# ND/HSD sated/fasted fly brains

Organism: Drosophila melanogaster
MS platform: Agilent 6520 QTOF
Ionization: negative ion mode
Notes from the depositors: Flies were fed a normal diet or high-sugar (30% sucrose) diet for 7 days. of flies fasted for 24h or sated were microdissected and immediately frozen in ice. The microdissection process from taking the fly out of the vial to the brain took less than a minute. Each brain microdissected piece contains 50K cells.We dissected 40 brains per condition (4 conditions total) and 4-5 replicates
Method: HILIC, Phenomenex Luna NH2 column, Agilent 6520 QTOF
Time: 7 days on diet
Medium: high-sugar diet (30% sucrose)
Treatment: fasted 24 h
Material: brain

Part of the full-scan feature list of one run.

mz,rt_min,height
336.996,19.20,1.2e3
594.964,19.20,1.2e3
488.959,19.20,1.2e3
172.004,19.20,1.1e3
691.973,19.20,9.6e2
404.891,19.20,8.5e2
654.930,19.20,7.9e2
152.935,19.20,7.6e2
380.981,19.20,7.0e2
414.977,19.21,1.0e3
435.086,19.21,9.6e2
138.981,19.21,8.4e2
88.042,19.21,7.0e2
78.963,19.21,6.9e2
342.021,19.21,6.5e2
398.868,19.23,1.7e3
318.891,19.23,9.9e2
380.974,19.23,8.6e2
535.817,19.23,7.5e2
293.896,19.25,1.4e3
473.846,19.25,1.3e3
176.048,19.25,1.3e3
312.907,19.25,1.2e3
500.848,19.25,1.2e3
621.334,19.25,8.9e2
302.534,19.25,8.8e2
314.908,19.25,6.7e2
116.966,19.26,2.0e3
274.889,19.26,1.9e3
214.915,19.26,1.4e3
628.059,19.26,1.2e3
260.922,19.26,9.8e2
98.955,19.26,8.6e2
380.911,19.26,7.9e2
578.818,19.28,1.7e3
112.940,19.28,1.3e3
259.929,19.28,1.1e3
334.867,19.28,1.1e3
691.981,19.28,9.9e2
439.878,19.28,9.2e2
447.064,19.28,8.1e2
304.062,19.28,7.8e2
330.979,19.28,7.6e2
580.809,19.28,7.2e2
520.849,19.28,6.8e2
475.845,19.30,2.0e3
294.893,19.30,1.6e3
255.234,19.30,1.3e3
408.871,19.30,1.1e3
500.842,19.30,1.0e3
176.986,19.30,8.9e2
577.823,19.30,8.2e2
428.877,19.30,7.4e2
364.893,19.30,7.3e2
132.938,19.31,1.7e3
440.881,19.31,1.7e3
192.906,19.31,1.3e3
157.124,19.31,1.3e3
115.079,19.31,8.2e2
504.856,19.31,7.8e2
257.925,19.33,1.8e3
287.953,19.33,1.8e3
412.826,19.33,1.7e3
426.084,19.33,1.6e3
380.906,19.33,1.0e3
552.819,19.33,9.1e2
173.111,19.33,8.0e2
442.869,19.33,7.1e2
171.139,19.33,6.9e2
253.016,19.33,6.6e2
198.956,19.35,2.0e3
150.939,19.35,1.3e3
272.882,19.35,1.2e3
517.852,19.35,9.7e2
522.881,19.35,8.4e2
638.788,19.35,7.1e2
141.015,19.35,7.0e2
414.878,19.36,2.0e3
340.929,19.36,1.2e3
259.923,19.36,1.0e3
114.931,19.36,8.4e2
490.805,19.36,6.7e2
365.927,19.38,9.7e2
536.807,19.38,7.9e2
656.797,19.38,7.7e2
88.989,19.38,7.4e2
587.029,19.40,1.1e3
270.936,19.40,1.1e3
98.953,19.40,9.1e2
171.067,19.40,8.2e2
418.910,19.40,8.2e2
579.815,19.40,7.3e2
443.907,19.40,7.1e2
440.872,19.41,1.4e3
500.836,19.41,1.1e3
354.858,19.41,7.4e2
535.810,19.43,1.1e3
364.889,19.43,1.0e3
414.873,19.45,1.9e3
130.051,19.45,1.7e3
476.842,19.45,1.6e3
403.147,19.45,1.3e3
134.974,19.45,1.1e3
372.866,19.45,7.2e2
533.814,19.45,6.9e2
458.829,19.45,6.8e2
455.837,19.45,6.8e2
309.106,19.45,6.8e2
577.816,19.45,6.8e2
306.078,19.46,1.6e3
270.883,19.46,1.4e3
176.930,19.46,9.9e2
983.994,19.46,9.5e2
430.836,19.46,9.5e2
254.908,19.46,8.7e2
318.885,19.46,8.3e2
594.778,19.46,6.5e2
274.881,19.48,1.4e3
664.116,19.48,1.1e3
198.953,19.48,8.4e2
141.016,19.48,8.3e2
176.045,19.48,8.3e2
272.880,19.51,9.5e2
595.005,19.53,1.7e3
639.951,19.53,1.5e3
380.903,19.53,8.9e2
520.021,19.53,8.4e2
735.939,19.53,7.5e2
675.973,19.55,1.6e3
210.918,19.55,1.4e3
605.983,19.55,1.2e3
587.971,19.55,1.1e3
428.004,19.56,1.4e3
450.030,19.56,1.1e3
715.099,19.56,9.6e2
509.993,19.56,9.5e2
259.920,19.56,8.3e2
519.019,19.56,7.1e2
138.937,19.56,6.9e2
330.903,19.58,1.3e3
638.144,19.58,1.2e3
383.060,19.58,9.9e2
563.982,19.58,9.1e2
399.030,19.58,7.6e2
481.986,19.60,1.2e3
372.859,19.60,1.1e3
369.035,19.60,9.3e2
122.968,19.60,6.6e2
390.865,19.61,1.5e3
512.080,19.61,1.2e3
114.932,19.61,6.8e2
306.073,19.65,7.0e2
150.938,19.66,7.9e2
353.029,19.68,1.2e3
260.911,19.68,8.5e2
300.954,19.68,6.5e2
202.974,19.70,1.6e3
968.000,19.70,1.0e3
276.895,19.70,9.3e2
143.012,19.70,8.5e2
369.003,19.71,9.0e2
171.138,19.71,7.6e2
118.954,19.71,6.5e2
300.950,19.75,8.7e2
78.044,19.76,1.3e3
210.913,19.76,1.1e3
352.853,19.78,1.4e3
356.859,19.78,1.3e3
78.960,19.80,1.9e3
150.934,19.80,9.9e2
260.914,19.80,9.1e2
316.872,19.81,9.3e2
394.842,19.85,1.1e3
118.951,19.85,8.8e2
256.897,19.86,1.8e3
157.123,19.86,1.2e3
96.970,19.88,1.6e3
255.234,19.88,1.4e3
274.895,19.88,1.3e3
278.920,19.88,1.3e3
1030.013,19.88,1.1e3
212.908,19.88,8.4e2
138.934,19.88,6.8e2
305.044,19.88,6.8e2
340.882,19.90,1.0e3
418.854,19.91,6.8e2
512.792,19.93,1.0e3
470.834,19.93,7.3e2
452.822,19.93,7.2e2
442.859,19.93,7.0e2
392.858,19.95,1.9e3
376.847,19.95,1.1e3
554.808,19.95,1.1e3
510.798,19.95,7.6e2
450.833,19.96,1.9e3
398.852,19.96,1.8e3
432.823,19.96,1.7e3
352.857,19.96,1.7e3
416.863,19.96,1.5e3
350.848,19.96,1.3e3
259.920,19.96,7.8e2
348.906,19.96,7.2e2
290.878,19.96,7.1e2
408.878,19.98,1.9e3
398.856,19.98,1.9e3
337.895,19.98,1.5e3
196.929,19.98,1.5e3
235.914,19.98,1.3e3
354.852,19.98,1.3e3
486.856,19.98,1.2e3
373.856,19.98,8.8e2
475.836,19.98,8.5e2
494.829,19.98,7.9e2
370.866,19.98,7.2e2
468.843,20.00,1.6e3
391.864,20.01,7.5e2
254.953,20.06,6.8e2
996.005,20.08,1.3e3
202.975,20.08,1.3e3
152.931,20.08,8.0e2
174.052,20.10,7.2e2
354.043,20.11,8.6e2
604.070,20.16,9.5e2
329.030,20.16,8.4e2
176.977,20.16,7.7e2
270.880,20.18,1.5e3
150.936,20.20,9.8e2
254.911,20.21,9.7e2
395.869,20.21,8.7e2
486.854,20.21,7.6e2
580.808,20.21,7.5e2
257.926,20.23,1.4e3
196.921,20.23,9.3e2
173.077,20.23,8.2e2
416.871,20.25,7.4e2
174.049,20.25,6.9e2
554.125,20.26,1.1e3
248.975,20.26,1.1e3
364.983,20.26,6.8e2
283.265,20.28,7.4e2
329.033,20.28,7.4e2
494.937,20.28,6.8e2
248.971,20.31,1.1e3
176.044,20.31,9.7e2
358.881,20.31,8.2e2
193.053,20.31,6.5e2
305.071,20.33,1.9e3
306.076,20.33,1.7e3
649.097,20.33,1.2e3
260.919,20.33,9.5e2
212.910,20.33,8.5e2
236.914,20.33,7.9e2
176.895,20.35,1.4e3
633.127,20.35,1.4e3
141.017,20.35,9.2e2
195.906,20.38,1.6e3
414.874,20.38,1.4e3
181.012,20.38,1.3e3
428.836,20.38,1.1e3
416.868,20.38,1.0e3
416.958,20.38,7.8e2
253.015,20.38,6.5e2
137.024,20.40,9.2e2
198.954,20.40,6.5e2
176.980,20.43,9.9e2
134.973,20.45,9.0e2
168.963,20.45,8.5e2
656.796,20.45,7.1e2
288.912,20.46,1.0e3
329.029,20.48,9.6e2
390.866,20.50,1.7e3
374.854,20.50,8.8e2
214.916,20.55,1.1e3
273.883,20.55,6.9e2
254.959,20.55,6.7e2
330.903,20.56,1.6e3
192.905,20.56,1.6e3
138.939,20.56,1.3e3
338.057,20.56,6.9e2
384.034,20.58,1.8e3
157.125,20.58,1.1e3
1034.991,20.58,1.0e3
673.959,20.58,9.0e2
198.956,20.58,7.1e2
384.031,20.60,1.4e3
595.981,20.60,1.4e3
370.021,20.60,1.3e3
691.974,20.60,1.3e3
400.007,20.60,1.1e3
208.072,20.60,7.4e2
176.932,20.61,1.1e3
314.894,20.61,9.8e2
457.832,20.61,9.4e2
259.922,20.63,1.1e3
150.937,20.65,1.2e3
257.924,20.66,1.5e3
386.030,20.66,8.4e2
346.055,20.66,7.4e2
517.855,20.66,7.4e2
413.874,20.66,6.9e2
391.863,20.66,6.6e2
337.037,20.66,6.4e2
186.988,20.68,8.1e2
594.775,20.70,9.0e2
254.953,20.70,7.0e2
252.922,20.71,1.8e3
214.913,20.71,1.2e3
580.816,20.71,7.7e2
554.818,20.71,6.6e2
173.111,20.73,7.8e2
553.814,20.73,6.7e2
171.139,20.73,6.7e2
257.923,20.76,1.7e3
374.857,20.76,9.5e2
174.044,20.76,6.7e2
214.916,20.78,1.1e3
150.940,20.83,1.2e3
520.845,20.83,7.0e2
233.044,20.83,6.6e2
176.977,20.83,6.5e2
288.910,20.85,1.4e3
235.913,20.85,8.0e2
254.909,20.86,1.1e3
374.854,20.86,9.6e2
350.859,20.86,7.1e2
275.089,20.90,1.1e3
430.835,20.91,1.3e3
212.912,20.91,1.0e3
656.795,20.91,9.4e2
329.029,20.91,7.0e2
260.917,20.93,1.2e3
196.908,20.93,1.1e3
150.937,20.93,8.7e2
123.036,20.93,8.1e2
353.858,20.93,7.2e2
214.913,20.95,1.5e3
439.878,20.95,9.1e2
358.882,20.95,7.7e2
362.047,20.95,7.0e2
457.829,20.96,1.1e3
137.024,20.96,7.2e2
612.788,20.96,6.9e2
494.938,20.98,7.0e2
579.814,21.00,9.9e2
358.877,21.00,9.1e2
413.876,21.00,8.8e2
208.070,21.00,8.0e2
306.077,21.01,1.2e3
581.972,21.01,9.9e2
198.954,21.01,8.1e2
458.834,21.01,7.2e2
338.050,21.03,6.5e2
407.004,21.05,1.2e3
562.961,21.05,1.1e3
384.997,21.05,1.0e3
638.781,21.05,9.9e2
416.966,21.05,7.0e2
369.019,21.06,1.7e3
658.950,21.06,1.3e3
598.981,21.06,9.9e2
311.903,21.06,9.7e2
235.918,21.06,7.4e2
536.806,21.10,1.5e3
517.847,21.10,8.8e2
984.005,21.11,7.4e2
152.931,21.13,6.6e2
276.882,21.13,6.5e2
155.063,21.15,7.1e2
165.136,21.16,1.2e3
295.885,21.16,6.7e2
214.916,21.18,1.6e3
1030.012,21.18,1.0e3
416.869,21.20,9.0e2
260.921,21.20,7.8e2
638.787,21.20,7.0e2
374.857,21.23,8.1e2
353.856,21.28,7.1e2
165.133,21.30,1.1e3
354.852,21.30,8.6e2
137.023,21.30,7.2e2
502.834,21.30,6.8e2
252.923,21.31,1.5e3
254.906,21.31,1.1e3
656.790,21.31,1.1e3
413.824,21.31,8.9e2
413.873,21.31,8.2e2
313.896,21.31,7.9e2
347.044,21.33,7.9e2
176.930,21.35,1.2e3
432.828,21.35,9.1e2
155.058,21.35,7.9e2
399.860,21.35,7.5e2
94.980,21.35,6.7e2
759.769,21.35,6.6e2
196.910,21.36,1.1e3
416.868,21.36,8.2e2
288.910,21.38,1.7e3
186.979,21.38,1.2e3
354.855,21.38,1.2e3
167.025,21.38,9.3e2
